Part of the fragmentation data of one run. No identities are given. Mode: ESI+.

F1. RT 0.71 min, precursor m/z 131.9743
TALL (over 25%): 99.004 122.019 | MEDIUM (5 to 25%): 86.097 90.904 97.008 | SHORT (up to 5%): 80.993 87.045

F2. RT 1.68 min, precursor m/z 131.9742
TALL (over 25%): 99.004 122.019 | MEDIUM (5 to 25%): 86.097 90.904 97.008 | SHORT (up to 5%): 80.993

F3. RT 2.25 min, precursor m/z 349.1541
TALL (over 25%): 349.154 | MEDIUM (5 to 25%): 198.091 222.091 238.086 266.081 | SHORT (up to 5%): 69.071 182.060 210.054 210.091 236.071

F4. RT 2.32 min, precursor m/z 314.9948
TALL (over 25%): 149.060 314.995 | MEDIUM (5 to 25%): 105.034 | SHORT (up to 5%): 69.924

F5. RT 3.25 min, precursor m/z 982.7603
TALL (over 25%): 498.503 524.519 542.529 622.495 982.760 | MEDIUM (5 to 25%): 328.299 516.514 522.504 526.533 596.480

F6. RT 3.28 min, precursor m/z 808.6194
TALL (over 25%): 184.073 374.305 388.320 402.335 430.366 728.653 808.614 | MEDIUM (5 to 25%): 125.000 356.294 384.324

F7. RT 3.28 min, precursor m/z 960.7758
TALL (over 25%): 328.299 524.519 542.530 622.495 960.779 | MEDIUM (5 to 25%): 146.094 498.503 522.504 526.532 624.512

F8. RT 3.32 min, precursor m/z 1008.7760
TALL (over 25%): 524.519 526.534 544.544 550.535 568.544 622.495 624.510 648.511 1008.775 | MEDIUM (5 to 25%): 328.299

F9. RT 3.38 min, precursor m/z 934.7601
TALL (over 25%): 498.503 516.514 596.480 934.761 | MEDIUM (5 to 25%): 328.299 472.487 524.519 526.533 542.530 622.496

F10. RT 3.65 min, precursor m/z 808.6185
TALL (over 25%): 184.073 372.362 374.305 388.320 402.334 430.366 728.655 808.615 | MEDIUM (5 to 25%): 125.000 470.339

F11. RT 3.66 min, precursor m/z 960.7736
TALL (over 25%): 524.519 542.529 622.495 960.777 | MEDIUM (5 to 25%): 146.095 328.299 498.503 522.503 526.532 624.508

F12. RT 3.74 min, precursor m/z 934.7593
TALL (over 25%): 498.503 516.514 596.480 934.760 | MEDIUM (5 to 25%): 328.300 360.289 472.488 524.519 542.530 622.496

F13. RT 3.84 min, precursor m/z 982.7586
TALL (over 25%): 498.503 524.519 542.529 622.495 982.758 | MEDIUM (5 to 25%): 328.299 516.514 522.503 526.534 596.480

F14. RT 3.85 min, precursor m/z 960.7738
TALL (over 25%): 524.519 542.529 622.495 960.777 | MEDIUM (5 to 25%): 146.096 328.299 498.504 522.504 526.532 624.508

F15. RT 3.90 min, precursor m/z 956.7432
TALL (over 25%): 498.503 516.513 596.480 956.744 | MEDIUM (5 to 25%): 193.123 328.299 472.487

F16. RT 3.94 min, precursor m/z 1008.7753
TALL (over 25%): 524.519 526.534 544.545 550.535 568.546 624.509 648.510 1008.770 | MEDIUM (5 to 25%): 354.315 622.494

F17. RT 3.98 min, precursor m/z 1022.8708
TALL (over 25%): 448.378 1022.876 | MEDIUM (5 to 25%): 386.341 474.395 | SHORT (up to 5%): 164.107 288.269 358.346 430.367 742.629 766.627

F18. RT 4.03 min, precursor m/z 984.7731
TALL (over 25%): 498.502 524.518 526.534 544.543 622.495 624.509 984.771 | MEDIUM (5 to 25%): 500.518 525.521 596.480

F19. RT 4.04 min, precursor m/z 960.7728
TALL (over 25%): 524.519 542.530 622.495 960.777 | MEDIUM (5 to 25%): 328.299 360.288 498.503 522.503 526.533 624.506

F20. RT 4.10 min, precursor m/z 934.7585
TALL (over 25%): 498.503 516.513 596.480 934.758 | MEDIUM (5 to 25%): 328.299 360.289 472.487 524.519 542.528 622.495

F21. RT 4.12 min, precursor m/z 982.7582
TALL (over 25%): 498.503 524.519 542.529 622.495 982.758 | MEDIUM (5 to 25%): 328.299 516.513 522.503 526.535 596.480

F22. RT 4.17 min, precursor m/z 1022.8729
TALL (over 25%): 448.378 1022.875 | MEDIUM (5 to 25%): 386.341 474.396 | SHORT (up to 5%): 278.174 288.268 404.350 430.369 742.631 766.624

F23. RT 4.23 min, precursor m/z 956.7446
TALL (over 25%): 498.503 516.514 596.480 956.745 | MEDIUM (5 to 25%): 193.122 328.299 472.488 629.477 | SHORT (up to 5%): 291.195

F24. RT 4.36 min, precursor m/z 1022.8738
TALL (over 25%): 448.378 1022.875 | MEDIUM (5 to 25%): 386.341 | SHORT (up to 5%): 95.086 278.174 288.267 430.368 474.398 742.633 766.634

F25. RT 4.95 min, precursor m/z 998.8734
TALL (over 25%): 448.378 998.875 | MEDIUM (5 to 25%): 386.341 742.635 | SHORT (up to 5%): 74.097 110.988 288.269 358.345 404.352 476.408

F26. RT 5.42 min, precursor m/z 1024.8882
TALL (over 25%): 448.378 1024.890 | MEDIUM (5 to 25%): 386.342 474.394 | SHORT (up to 5%): 113.879 278.174 288.268 430.368 742.632 768.649

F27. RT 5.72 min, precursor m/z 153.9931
TALL (over 25%): 71.941 89.002 90.001 99.006 101.011 112.018 112.967 113.017 | MEDIUM (5 to 25%): 98.008 119.957

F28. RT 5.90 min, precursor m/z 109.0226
TALL (over 25%): 86.007 98.014 | MEDIUM (5 to 25%): 74.998 77.002 95.012 109.023 | SHORT (up to 5%): 71.941

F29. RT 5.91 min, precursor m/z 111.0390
TALL (over 25%): 88.005 97.010 | MEDIUM (5 to 25%): 87.005 106.015 | SHORT (up to 5%): 78.999

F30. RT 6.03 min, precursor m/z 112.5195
TALL (over 25%): 89.002 98.008 | MEDIUM (5 to 25%): 90.001 99.006 101.012

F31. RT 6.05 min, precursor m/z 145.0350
TALL (over 25%): 62.930 121.966 | MEDIUM (5 to 25%): 103.956 122.019 | SHORT (up to 5%): 145.035

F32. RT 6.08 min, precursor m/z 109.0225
TALL (over 25%): 86.007 | MEDIUM (5 to 25%): 77.002 95.012 98.014 | SHORT (up to 5%): 109.023

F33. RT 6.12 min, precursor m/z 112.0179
TALL (over 25%): 89.002 98.008 | MEDIUM (5 to 25%): 70.942 88.005 112.018 | SHORT (up to 5%): 97.010

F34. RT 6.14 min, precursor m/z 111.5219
TALL (over 25%): 88.005 89.002 97.010 98.008 | MEDIUM (5 to 25%): 56.966 | SHORT (up to 5%): 60.045 77.013 100.012

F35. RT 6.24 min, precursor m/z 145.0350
TALL (over 25%): 62.930 121.966 122.019 | MEDIUM (5 to 25%): 97.008 103.956 145.035

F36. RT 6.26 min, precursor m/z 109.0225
TALL (over 25%): 86.007 | MEDIUM (5 to 25%): 67.055 74.998 77.002 95.012 98.014

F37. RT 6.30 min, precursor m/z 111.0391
TALL (over 25%): 88.005 97.010 | MEDIUM (5 to 25%): 56.966 60.045 87.005 106.015

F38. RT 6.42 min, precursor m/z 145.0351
TALL (over 25%): 121.966 122.019 | MEDIUM (5 to 25%): 62.930 97.008 103.956 145.035 | SHORT (up to 5%): 78.998

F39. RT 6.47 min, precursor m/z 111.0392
TALL (over 25%): 88.005 97.010 | MEDIUM (5 to 25%): 56.966 106.015 | SHORT (up to 5%): 60.045 87.004

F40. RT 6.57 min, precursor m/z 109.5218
TALL (over 25%): 87.004 | MEDIUM (5 to 25%): 77.999 96.010 | SHORT (up to 5%): 86.007

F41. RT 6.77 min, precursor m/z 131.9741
TALL (over 25%): 99.004 122.019 | MEDIUM (5 to 25%): 86.097 90.904 97.008 | SHORT (up to 5%): 72.938 78.998

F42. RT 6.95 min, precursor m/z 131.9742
TALL (over 25%): 99.004 122.019 | MEDIUM (5 to 25%): 86.097 90.904 97.008 | SHORT (up to 5%): 78.998

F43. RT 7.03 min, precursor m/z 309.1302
TALL (over 25%): 309.131 | MEDIUM (5 to 25%): 67.055 71.086 81.070 84.960 90.977 95.086 267.881 | SHORT (up to 5%): 139.009 211.959

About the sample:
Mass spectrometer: Q Exactive Plus
Run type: standard
Method: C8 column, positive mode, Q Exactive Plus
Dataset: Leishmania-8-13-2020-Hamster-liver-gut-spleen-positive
